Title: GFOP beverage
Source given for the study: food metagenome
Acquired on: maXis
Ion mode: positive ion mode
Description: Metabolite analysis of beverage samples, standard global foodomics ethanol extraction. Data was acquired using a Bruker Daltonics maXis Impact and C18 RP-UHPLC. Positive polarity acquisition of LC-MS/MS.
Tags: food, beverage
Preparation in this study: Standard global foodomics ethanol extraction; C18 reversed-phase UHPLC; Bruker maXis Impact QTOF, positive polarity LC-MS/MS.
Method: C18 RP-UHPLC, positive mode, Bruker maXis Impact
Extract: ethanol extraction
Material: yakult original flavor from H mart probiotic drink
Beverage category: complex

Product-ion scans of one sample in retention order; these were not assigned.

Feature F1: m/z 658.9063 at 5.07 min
159.094|196;166.065|151;183.153|218;188.075|613;205.102|524;211.149|375;234.130|170;242.156|185;251.157|798;292.136|644;293.140|121;319.233|199;324.236|286;336.227|156;364.244|1000;365.244|152;376.206|247;402.187|180;421.291|150;534.380|141;574.384|469;575.388|171

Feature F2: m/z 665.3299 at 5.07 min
503.273|268;504.276|91;622.043|17;665.331|1000

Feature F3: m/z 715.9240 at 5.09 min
86.101|134;110.074|248;159.094|178;183.153|186;188.074|416;205.100|487;206.103|145;211.147|231;246.131|136;251.153|177;292.133|540;347.186|211;365.200|1000;393.245|401;393.746|187;402.189|135;420.196|146;450.292|140;478.288|710;479.290|230;688.427|484;689.430|214

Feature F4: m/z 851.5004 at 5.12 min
86.099|139;169.135|592;183.151|305;197.130|149;211.146|296;231.172|549;324.233|194;338.138|565;339.142|99;409.214|625;410.217|143;437.208|1000;438.212|245;441.313|369;442.316|93;510.808|91;550.294|335;551.296|119;607.314|149;630.848|120;631.348|96;711.398|99

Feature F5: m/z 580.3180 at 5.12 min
70.068|391;86.098|394;118.088|280;167.082|426;169.136|1000;183.150|251;195.078|278;213.092|304;231.171|313;241.082|348;338.141|331;352.170|251;358.197|369;375.196|267;424.219|590;457.731|265;478.235|289;499.249|273;500.288|388;507.275|254;514.279|397;515.784|273

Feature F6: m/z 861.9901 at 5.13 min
169.134|37;183.151|19;211.147|21;231.171|48;324.233|15;338.138|33;409.212|31;437.207|58;441.311|27;550.291|19;649.817|16;736.420|13;741.405|14;741.952|27;742.458|30;754.895|18;755.389|18;755.902|14;812.455|45;812.959|42;813.460|20;861.990|1000

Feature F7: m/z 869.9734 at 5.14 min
341.202|17;592.970|22;606.278|19;749.931|28;750.430|27;780.399|19;791.423|19;797.435|28;811.946|25;812.435|17;820.440|33;820.946|22;860.960|29;861.466|62;861.966|40;862.466|34;862.942|19;862.987|33;863.480|33;863.983|21;864.475|20;869.973|1000

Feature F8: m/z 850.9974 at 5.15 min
70.067|114;86.098|187;169.135|708;183.150|317;197.130|158;211.146|380;231.172|507;324.232|150;338.138|574;409.211|573;410.215|123;437.208|1000;438.210|277;441.313|401;442.311|108;550.292|340;551.295|109;607.313|151;630.845|132;683.405|97;711.400|120;736.415|111

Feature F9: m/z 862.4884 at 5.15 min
86.098|27;169.134|55;244.130|37;338.136|38;341.184|51;409.216|29;437.204|52;438.211|28;441.312|46;550.295|26;741.944|38;742.453|43;742.954|37;789.443|25;812.460|87;812.957|29;862.489|1000

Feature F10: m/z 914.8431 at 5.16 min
199.110|245;226.121|187;227.104|767;249.128|354;296.200|271;326.173|591;340.165|447;342.183|339;425.252|178;453.248|473;455.265|305;475.226|874;476.229|354;537.301|190;583.330|1000;584.331|256;635.359|247;636.345|191;638.359|346;653.367|781;654.373|234;809.427|178

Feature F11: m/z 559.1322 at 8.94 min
223.061|61;225.045|62;285.011|83;287.015|56;299.061|90;301.064|73;355.072|56;357.070|48;358.069|61;559.131|1000

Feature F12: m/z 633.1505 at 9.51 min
223.066|123;224.066|46;225.042|57;226.043|29;285.007|63;286.016|50;287.008|93;288.002|31;299.061|59;300.063|54;301.058|59;302.062|43;355.064|61;356.071|99;357.067|104;358.074|38;361.025|81;365.101|30;372.105|46;633.153|1000
